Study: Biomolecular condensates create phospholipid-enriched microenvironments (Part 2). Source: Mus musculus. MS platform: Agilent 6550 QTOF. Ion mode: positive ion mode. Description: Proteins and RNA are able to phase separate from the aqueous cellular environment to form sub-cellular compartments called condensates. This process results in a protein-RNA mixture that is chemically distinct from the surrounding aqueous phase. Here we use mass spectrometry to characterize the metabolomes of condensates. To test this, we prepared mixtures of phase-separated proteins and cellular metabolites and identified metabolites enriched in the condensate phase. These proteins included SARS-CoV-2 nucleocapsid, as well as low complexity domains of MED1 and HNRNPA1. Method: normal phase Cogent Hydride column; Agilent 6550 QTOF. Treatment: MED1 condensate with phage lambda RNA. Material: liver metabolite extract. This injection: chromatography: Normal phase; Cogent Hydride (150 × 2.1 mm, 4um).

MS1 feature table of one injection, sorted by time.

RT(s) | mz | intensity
71 | 287.2 | 3.4e4
71 | 244.2 | 3.0e4
71 | 267.2 | 2.6e4
71 | 227.1 | 2.5e4
71 | 295.2 | 2.5e4
71 | 279.2 | 2.0e4
71 | 295.3 | 1.9e4
71 | 444.4 | 1.8e4
71 | 362.3 | 1.5e4
71 | 382.3 | 1.1e4
71 | 249.2 | 1.1e4
71 | 91.1 | 1.0e4
71 | 469.4 | 1.0e4
71 | 382.4 | 8.0e3
72 | 225.1 | 3.6e4
72 | 369.3 | 3.6e4
72 | 239.2 | 3.2e4
72 | 197.1 | 3.1e4
72 | 183.1 | 3.0e4
72 | 169.1 | 2.9e4
72 | 267.2 | 2.9e4
72 | 185.1 | 2.6e4
72 | 197.2 | 2.6e4
72 | 399.3 | 2.4e4
72 | 428.4 | 2.1e4
72 | 482.4 | 2.0e4
72 | 381.4 | 1.9e4
72 | 284.2 | 1.9e4
72 | 151.1 | 1.8e4
72 | 467.4 | 1.6e4
72 | 230.1 | 1.4e4
72 | 389.3 | 1.3e4
72 | 135.1 | 1.2e4
72 | 404.3 | 1.1e4
72 | 418.3 | 1.1e4
72 | 188.1 | 1.1e4
72 | 163.1 | 1.0e4
72 | 157.1 | 9.7e3
73 | 211.1 | 3.5e4
73 | 253.2 | 3.4e4
73 | 272.2 | 3.3e4
73 | 816.4 | 3.2e4
73 | 318.2 | 3.2e4
73 | 225.2 | 3.0e4
73 | 339.3 | 2.9e4
73 | 97.1 | 2.9e4
73 | 397.4 | 2.9e4
73 | 353.3 | 2.9e4
73 | 216.2 | 2.8e4
73 | 111.0 | 2.7e4
73 | 202.1 | 2.4e4
73 | 281.2 | 2.3e4
73 | 265.2 | 2.3e4
73 | 792.4 | 2.1e4
73 | 119.1 | 1.8e4
73 | 326.3 | 1.6e4
73 | 260.2 | 1.6e4
73 | 141.1 | 1.5e4
73 | 274.2 | 1.5e4
73 | 288.2 | 1.5e4
73 | 290.2 | 1.5e4
73 | 237.1 | 1.5e4
73 | 441.4 | 1.4e4
73 | 239.1 | 1.4e4
73 | 275.2 | 1.3e4
73 | 468.4 | 1.2e4
73 | 195.1 | 1.2e4
73 | 437.4 | 1.2e4
73 | 179.1 | 1.1e4
73 | 149.1 | 1.1e4
73 | 109.1 | 1.1e4
73 | 479.5 | 9.8e3
74 | 223.2 | 3.6e4
74 | 353.3 | 3.6e4
74 | 345.1 | 3.3e4
74 | 253.2 | 3.2e4
74 | 259.2 | 3.2e4
74 | 258.2 | 3.2e4
74 | 845.3 | 3.1e4
74 | 215.1 | 3.0e4
74 | 750.3 | 2.8e4
74 | 251.2 | 2.8e4
74 | 367.3 | 2.8e4
74 | 416.3 | 2.7e4
74 | 351.2 | 2.6e4
74 | 411.4 | 2.6e4
74 | 137.1 | 2.3e4
74 | 179.1 | 2.3e4
74 | 999.6 | 2.2e4
74 | 304.2 | 2.2e4
74 | 153.1 | 2.2e4
74 | 279.2 | 2.1e4
74 | 328.3 | 2.0e4
74 | 314.2 | 1.9e4
74 | 357.3 | 1.9e4
74 | 311.2 | 1.9e4
74 | 165.1 | 1.9e4
74 | 183.1 | 1.7e4
74 | 139.1 | 1.6e4
74 | 111.1 | 1.5e4
74 | 218.1 | 1.4e4
74 | 316.1 | 1.4e4
74 | 125.1 | 1.4e4
74 | 423.4 | 1.3e4
74 | 165.1 | 1.3e4
74 | 348.2 | 1.3e4
74 | 277.2 | 1.3e4
74 | 522.3 | 1.2e4
74 | 115.1 | 1.1e4
74 | 149.1 | 1.1e4
74 | 384.4 | 1.1e4
74 | 283.2 | 1.1e4
74 | 193.2 | 9.6e3
75 | 332.1 | 1.8e4
75 | 444.4 | 1.7e4
75 | 426.4 | 1.6e4
75 | 223.1 | 1.3e4
75 | 403.3 | 9.1e3
76 | 914.4 | 2.2e4
76 | 728.6 | 2.1e4
77 | 658.5 | 2.9e4
77 | 773.6 | 1.4e4
78 | 634.5 | 1.0e4
79 | 31.6 | 3.2e4
79 | 31.5 | 3.0e4
79 | 31.6 | 2.4e4
79 | 31.4 | 1.9e4
79 | 1347.1 | 1.9e4
79 | 1325.9 | 1.6e4
79 | 607.4 | 1.4e4
79 | 1355.5 | 1.0e4
79 | 1356.0 | 9.3e3
79 | 913.4 | 7.6e3
80 | 586.4 | 2.2e4
80 | 610.5 | 1.2e4
81 | 1152.4 | 2.2e4
81 | 709.5 | 2.2e4
81 | 710.2 | 1.8e4
81 | 569.4 | 1.5e4
81 | 695.4 | 1.5e4
81 | 363.3 | 1.2e4
82 | 923.3 | 3.5e4
82 | 457.3 | 1.6e4
82 | 429.4 | 1.1e4
82 | 507.5 | 9.0e3
82 | 314.3 | 3.1e4
82 | 381.3 | 3.1e4
82 | 561.5 | 2.9e4
82 | 281.2 | 2.8e4
82 | 279.2 | 2.7e4
82 | 397.3 | 2.7e4
82 | 367.3 | 2.5e4
82 | 91.1 | 2.5e4
82 | 337.3 | 2.5e4
82 | 309.2 | 2.2e4
82 | 369.3 | 2.2e4
82 | 370.3 | 2.1e4
82 | 409.4 | 1.8e4
82 | 423.4 | 1.8e4
82 | 263.2 | 1.6e4
82 | 428.4 | 1.6e4
82 | 472.3 | 1.5e4
82 | 456.4 | 1.5e4
82 | 481.4 | 1.3e4
82 | 358.3 | 1.3e4
82 | 442.4 | 1.2e4
82 | 540.5 | 9.6e3
82 | 363.3 | 9.3e3
82 | 498.4 | 8.4e3
84 | 279.2 | 2.8e4
84 | 437.3 | 2.1e4
84 | 253.2 | 2.1e4
84 | 251.2 | 2.0e4
84 | 221.1 | 1.9e4
84 | 339.2 | 1.8e4
84 | 351.2 | 1.6e4
84 | 384.3 | 1.4e4
84 | 365.3 | 1.4e4
84 | 427.2 | 2.4e4
84 | 407.3 | 1.3e4
86 | 403.3 | 3.5e4
86 | 398.3 | 2.9e4
86 | 367.4 | 2.0e4
87 | 321.3 | 3.3e4
87 | 425.3 | 2.8e4
87 | 123.1 | 2.2e4
87 | 323.3 | 2.1e4
87 | 207.1 | 2.1e4
87 | 121.1 | 1.9e4
88 | 274.2 | 3.5e4
88 | 295.2 | 3.5e4
88 | 284.3 | 3.1e4
88 | 673.7 | 2.8e4
88 | 511.2 | 1.9e4
88 | 149.1 | 1.8e4
89 | 109.1 | 3.7e4
89 | 319.2 | 2.3e4
89 | 380.3 | 2.0e4
89 | 317.2 | 1.5e4
89 | 316.2 | 1.3e4
90 | 212.2 | 3.5e4
90 | 283.2 | 3.2e4
90 | 335.3 | 3.1e4
90 | 411.4 | 2.2e4
90 | 378.3 | 2.1e4
90 | 216.2 | 2.0e4
90 | 595.5 | 1.8e4
90 | 722.5 | 1.4e4
90 | 161.1 | 1.3e4
90 | 249.2 | 1.3e4
91 | 356.3 | 2.8e4
91 | 188.1 | 2.8e4
91 | 266.2 | 2.6e4
91 | 121.1 | 2.5e4
91 | 398.3 | 2.3e4
91 | 357.3 | 2.1e4
91 | 369.2 | 1.7e4
91 | 425.3 | 1.6e4
91 | 422.3 | 1.4e4
91 | 93.1 | 1.4e4
91 | 186.1 | 1.2e4
91 | 153.1 | 1.0e4
92 | 333.3 | 3.5e4
92 | 384.3 | 2.1e4
92 | 392.3 | 2.0e4
92 | 155.1 | 1.9e4
92 | 356.3 | 1.8e4
92 | 125.1 | 1.8e4
92 | 442.4 | 1.6e4
92 | 142.1 | 1.4e4
92 | 165.1 | 1.3e4
92 | 265.1 | 1.0e4
93 | 239.2 | 3.4e4
93 | 329.2 | 3.1e4
93 | 356.3 | 2.9e4
93 | 153.1 | 2.8e4
93 | 290.2 | 2.8e4
93 | 267.2 | 2.7e4
93 | 237.2 | 2.6e4
93 | 303.2 | 2.6e4
93 | 238.2 | 2.5e4
93 | 251.2 | 2.3e4
93 | 400.3 | 2.3e4
93 | 433.3 | 2.3e4
93 | 414.3 | 2.2e4
93 | 398.4 | 2.1e4
93 | 267.2 | 1.9e4
93 | 265.2 | 1.9e4
93 | 318.2 | 1.8e4
93 | 139.1 | 1.7e4
93 | 301.2 | 1.7e4
93 | 409.4 | 1.7e4
93 | 135.1 | 1.6e4
93 | 191.2 | 1.5e4
93 | 332.3 | 1.5e4
93 | 145.1 | 1.4e4
93 | 332.2 | 1.4e4
93 | 202.1 | 1.4e4
93 | 315.2 | 1.3e4
93 | 177.1 | 1.2e4
93 | 323.3 | 1.2e4
93 | 342.3 | 1.2e4
93 | 474.3 | 1.1e4
93 | 333.2 | 1.1e4
94 | 328.3 | 2.8e4
94 | 357.3 | 2.6e4
94 | 253.2 | 2.6e4
94 | 328.3 | 2.5e4
94 | 315.2 | 2.5e4
94 | 253.2 | 2.5e4
94 | 325.3 | 2.5e4
94 | 408.4 | 2.3e4
94 | 179.1 | 2.3e4
94 | 426.4 | 2.3e4
94 | 351.2 | 2.3e4
94 | 461.1 | 2.2e4
94 | 360.3 | 2.1e4
94 | 383.3 | 2.0e4
94 | 141.1 | 1.9e4
94 | 414.3 | 1.8e4
94 | 287.2 | 1.8e4
94 | 397.4 | 1.7e4
94 | 259.2 | 1.7e4
94 | 115.1 | 1.7e4
94 | 111.0 | 1.7e4
94 | 292.2 | 1.7e4
94 | 427.4 | 1.6e4
94 | 287.2 | 1.6e4
94 | 185.1 | 1.6e4
94 | 151.1 | 1.5e4
94 | 288.2 | 1.5e4
94 | 273.2 | 1.5e4
94 | 171.1 | 1.5e4
94 | 232.2 | 1.4e4
94 | 426.4 | 1.3e4
94 | 333.1 | 1.3e4
94 | 86.1 | 1.3e4
94 | 288.2 | 1.2e4
94 | 295.3 | 1.2e4
94 | 446.4 | 1.2e4
94 | 171.1 | 1.2e4
94 | 113.1 | 1.2e4
94 | 304.2 | 1.1e4
94 | 169.1 | 1.1e4
94 | 291.2 | 1.0e4
94 | 441.4 | 9.5e3
95 | 342.3 | 3.1e4
95 | 223.2 | 3.0e4
95 | 429.4 | 3.0e4
95 | 243.2 | 2.8e4
95 | 300.3 | 2.7e4
95 | 137.1 | 2.6e4
95 | 367.3 | 2.6e4
95 | 270.2 | 2.5e4
95 | 364.3 | 2.4e4
95 | 111.1 | 2.3e4
95 | 225.2 | 2.1e4
95 | 295.2 | 2.1e4
95 | 316.2 | 2.1e4
95 | 139.1 | 2.1e4
95 | 383.3 | 2.1e4
95 | 278.2 | 2.0e4
95 | 235.2 | 1.9e4
95 | 119.1 | 1.8e4
95 | 273.2 | 1.8e4
95 | 398.3 | 1.8e4
95 | 268.2 | 1.8e4
95 | 416.3 | 1.7e4
95 | 737.6 | 1.5e4
95 | 323.3 | 1.5e4
95 | 221.2 | 1.3e4
95 | 101.1 | 1.3e4
95 | 328.3 | 1.3e4
95 | 260.2 | 1.3e4
95 | 442.4 | 1.1e4
95 | 207.2 | 9.5e3
96 | 314.3 | 3.2e4
96 | 415.3 | 2.8e4
96 | 281.2 | 2.5e4
96 | 381.3 | 2.5e4
96 | 450.4 | 2.0e4
96 | 363.3 | 2.0e4
96 | 473.3 | 1.9e4
96 | 263.2 | 1.9e4
96 | 309.2 | 1.7e4
96 | 367.4 | 1.4e4
96 | 185.2 | 1.1e4
96 | 157.1 | 1.0e4
97 | 384.0 | 3.5e4
97 | 355.0 | 3.0e4
97 | 536.4 | 2.4e4
98 | 419.2 | 2.1e4
98 | 268.0 | 1.9e4
98 | 419.1 | 1.7e4
98 | 403.3 | 1.3e4
98 | 264.2 | 1.3e4
99 | 169.1 | 2.7e4
99 | 197.2 | 2.5e4
99 | 276.2 | 2.3e4
99 | 179.1 | 1.9e4
99 | 270.2 | 1.8e4
99 | 592.2 | 1.6e4
99 | 217.1 | 1.1e4
100 | 359.3 | 3.7e4
100 | 502.3 | 3.2e4
100 | 343.2 | 3.2e4
100 | 183.1 | 2.7e4
100 | 300.2 | 2.4e4
100 | 331.3 | 1.5e4
100 | 302.2 | 1.5e4
100 | 183.1 | 1.4e4
100 | 537.1 | 1.4e4
100 | 595.5 | 1.4e4
100 | 457.3 | 1.3e4
100 | 395.4 | 1.3e4
100 | 314.2 | 1.2e4
101 | 385.3 | 2.3e4
101 | 316.1 | 2.2e4
101 | 443.3 | 1.3e4
101 | 455.3 | 1.2e4
102 | 747.5 | 3.3e4
102 | 887.6 | 3.2e4
102 | 721.5 | 3.0e4
102 | 496.3 | 3.0e4
102 | 449.1 | 2.5e4
102 | 473.3 | 2.2e4
102 | 590.2 | 2.1e4
102 | 528.4 | 1.9e4
102 | 274.2 | 1.8e4
103 | 861.3 | 1.6e4
104 | 620.4 | 3.6e4
105 | 187.1 | 2.4e4
105 | 329.2 | 1.6e4
106 | 118.1 | 2.4e4
109 | 931.2 | 2.3e4
109 | 251.2 | 1.7e4
111 | 744.6 | 3.7e4
111 | 100.1 | 2.2e4
111 | 142.1 | 1.9e4
112 | 722.5 | 2.5e4
